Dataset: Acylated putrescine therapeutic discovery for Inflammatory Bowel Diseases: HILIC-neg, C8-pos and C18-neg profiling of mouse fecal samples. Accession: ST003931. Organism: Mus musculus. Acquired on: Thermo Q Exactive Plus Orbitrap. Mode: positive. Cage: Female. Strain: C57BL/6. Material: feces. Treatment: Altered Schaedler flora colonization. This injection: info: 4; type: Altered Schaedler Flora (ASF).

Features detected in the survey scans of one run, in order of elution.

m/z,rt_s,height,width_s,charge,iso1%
780.665,685,6.1e5,3,1,66
782.723,685,6.9e5,5,1,60
834.754,686,5.6e5,3,1,60
863.709,687,4.1e5,3,1,54
682.648,687,4.0e5,3,1,52
832.738,687,3.1e5,5,1,69
784.732,687,8.1e5,5,1,67
330.336,687,7.1e5,58,-,-
858.754,687,1.5e6,3,1,72
920.768,687,5.1e5,6,1,69
695.690,688,5.4e5,3,1,53
938.794,688,4.7e5,5,1,62
879.743,688,7.2e5,3,1,72
963.694,688,4.0e5,4,1,71
599.503,689,4.3e5,3,1,40
897.847,689,4.4e5,4,1,36
920.704,689,3.4e5,5,-,-
304.284,689,4.9e5,262,1,22
714.618,691,4.8e5,4,-,-
861.773,692,8.3e5,4,-,-
803.653,692,3.1e5,4,-,-
369.351,692,5.1e5,4,1,25
812.655,692,3.1e5,1,1,80
860.769,692,1.3e6,4,-,-
664.603,692,8.0e5,4,1,44
867.683,692,7.3e5,3,1,50
849.764,692,6.6e5,4,-,-
802.649,692,5.8e5,3,-,-
676.602,692,3.3e5,4,-,-
669.558,692,3.2e5,3,1,62
687.605,693,1.5e6,3,1,49
884.770,693,1.1e6,4,1,61
696.664,693,4.9e5,3,1,62
889.725,693,4.3e5,3,1,64
801.694,694,1.2e6,3,1,51
810.752,694,4.4e5,3,1,58
834.754,695,7.0e5,4,1,54
599.502,696,3.1e5,4,-,-
855.744,696,6.3e5,3,1,62
939.695,696,4.2e5,4,1,84
914.790,697,3.3e5,4,1,58
575.503,697,3.2e5,4,-,-
863.691,698,1.4e6,3,1,68
279.159,698,4.1e5,245,-,-
227.183,698,3.7e5,333,-,-
713.619,698,4.1e5,3,-,-
708.665,698,1.7e6,4,1,55
842.701,698,1.6e6,4,1,58
894.734,698,6.2e5,3,1,73
885.672,698,1.6e6,4,1,66
431.352,698,4.2e5,5,1,42
381.351,699,4.6e5,5,1,33
847.657,699,1.3e6,4,1,57
691.621,699,7.1e5,4,-,-
683.573,699,4.2e5,4,1,47
825.674,699,1.2e6,4,1,52
678.618,699,1.0e6,8,-,-
369.351,699,7.8e5,6,1,32
695.573,699,5.9e5,3,1,53
981.278,699,4.3e5,4,-,-
658.649,700,3.9e5,4,1,48
690.618,700,1.4e6,4,-,-
836.769,700,7.5e5,4,1,71
704.633,700,7.4e5,4,1,54
982.277,700,4.3e5,4,-,-
980.277,700,4.1e5,4,-,-
861.773,700,7.6e5,4,-,-
922.784,700,6.7e5,6,1,69
316.321,701,1.3e6,288,-,-
860.770,701,1.2e6,4,-,-
289.293,701,8.2e5,245,-,-
921.717,702,6.8e5,5,-,-
881.759,702,6.1e5,3,-,-
965.709,702,4.2e5,3,-,-
899.695,703,5.7e5,4,-,-
882.763,703,4.1e5,2,-,-
899.862,703,4.0e5,3,-,-
940.807,703,3.6e5,3,1,62
383.367,703,3.4e5,4,-,-
258.206,703,9.5e5,332,-,-
679.621,703,5.9e5,7,-,-
810.754,704,9.2e5,5,1,57
869.699,705,1.3e6,5,-,-
575.503,705,3.3e5,5,-,-
886.785,706,1.7e6,4,1,64
870.702,706,6.9e5,5,1,44
891.741,707,5.0e5,4,1,75
924.800,707,1.8e6,5,1,60
680.633,708,9.5e5,3,1,45
929.756,708,5.0e5,4,1,73
228.933,709,3.5e5,187,-,-
896.718,710,1.4e6,5,1,40
836.770,710,5.7e5,4,1,55
891.811,710,3.2e5,5,-,-
961.931,710,3.5e5,4,-,-
890.808,711,1.4e6,5,-,-
244.191,711,7.9e5,340,-,-
875.878,711,3.7e5,3,1,37
883.736,711,3.6e5,3,1,42
961.598,712,4.0e5,5,-,-
718.650,712,3.1e5,4,1,61
838.786,714,1.5e6,3,1,60
397.383,714,7.6e5,3,1,40
845.701,714,4.4e5,3,1,53
551.503,714,3.2e5,4,1,46
862.785,714,1.1e6,5,1,58
710.681,714,4.1e5,4,1,53
720.665,716,8.0e5,5,1,55
908.765,716,9.1e5,5,1,17
871.715,719,9.2e5,4,1,58
889.805,719,8.0e5,4,-,-
893.757,719,3.9e5,5,1,61
940.832,720,4.2e5,5,1,76
931.772,720,1.7e6,5,1,69
642.620,720,3.1e5,3,1,33
647.574,720,3.3e5,4,1,46
858.752,720,3.1e5,6,-,-
838.786,723,6.3e5,5,1,63
817.707,723,3.8e5,3,1,68
897.731,725,1.6e6,5,1,64
673.589,725,1.0e6,4,-,-
668.634,726,1.5e6,4,1,53
674.593,726,4.8e5,4,1,23
713.618,726,3.3e5,5,-,-
768.723,727,6.3e5,6,-,-
725.620,728,1.9e6,3,1,58
769.726,728,3.6e5,6,1,43
734.681,728,6.0e5,4,1,68
870.712,729,1.2e6,4,1,68
875.668,729,5.2e5,5,1,56
923.746,730,9.7e5,6,-,-
715.579,731,6.4e5,6,1,55
924.749,731,6.2e5,6,-,-
896.770,731,4.0e5,1,-,-
687.605,731,1.3e6,7,-,-
661.589,731,3.2e5,5,-,-
385.383,731,3.1e5,4,1,40
948.780,733,3.5e5,3,1,63
857.757,733,1.4e6,4,1,56
866.817,734,4.2e5,5,1,59
891.821,734,4.0e5,4,-,-
713.620,734,7.1e5,5,1,55
942.848,735,4.1e5,4,1,71
933.788,735,1.9e6,4,1,67
383.367,737,1.8e6,5,1,31
688.608,737,5.8e5,11,1,29
831.723,739,1.7e6,5,1,71
431.352,739,9.7e5,4,1,31
853.704,739,1.3e6,4,1,57
892.833,739,6.4e5,4,1,64
899.747,739,4.0e5,4,1,65
847.730,739,3.5e5,4,1,64
842.775,739,4.8e5,4,1,59
954.849,741,3.9e5,6,-,-
679.639,742,4.6e5,5,-,-
717.595,742,3.9e5,5,1,50
710.681,743,9.6e5,5,1,48
675.605,744,1.4e6,5,1,48
399.399,744,5.8e5,5,-,-
670.650,744,8.7e5,5,1,46
918.849,745,6.4e5,4,1,72
925.763,745,4.9e5,4,1,57
423.399,746,1.8e6,9,1,34
727.637,748,4.8e5,6,1,49
722.681,749,3.5e5,5,1,54
935.804,751,1.2e6,5,1,64
689.621,751,3.1e5,5,1,55
880.833,755,8.0e5,5,1,61
885.789,755,4.6e5,4,1,56
956.865,758,6.8e5,5,1,67
961.820,758,4.4e5,5,1,67
920.860,759,7.9e5,4,1,78
925.814,759,4.9e5,4,1,78
906.849,761,7.2e5,5,1,63
911.805,761,4.1e5,5,1,69
703.637,763,7.4e5,5,-,-
698.682,763,4.4e5,4,-,-
704.640,764,3.8e5,5,-,-
932.865,768,8.1e5,5,1,59
937.820,768,5.4e5,5,1,60
922.874,768,8.7e5,4,1,71
927.830,769,5.4e5,4,1,72
397.383,770,3.4e5,5,1,32
353.266,772,3.5e5,119,-,-
958.880,774,4.2e5,6,1,78
963.836,775,3.2e5,5,-,-
984.896,782,3.7e5,5,-,-
278.245,783,4.1e5,119,-,-
449.154,789,4.4e5,124,-,-
960.896,792,4.0e5,6,1,71
965.851,792,3.2e5,6,1,66
237.075,794,1.3e6,121,-,-
993.876,802,8.5e5,5,1,75
988.921,802,1.2e6,4,1,74
408.309,803,7.0e5,129,-,-
288.922,806,1.1e6,133,-,-
306.277,806,6.9e5,120,-,-
332.948,806,3.2e5,91,-,-
370.387,806,4.7e5,134,-,-
409.383,812,4.7e5,7,1,32
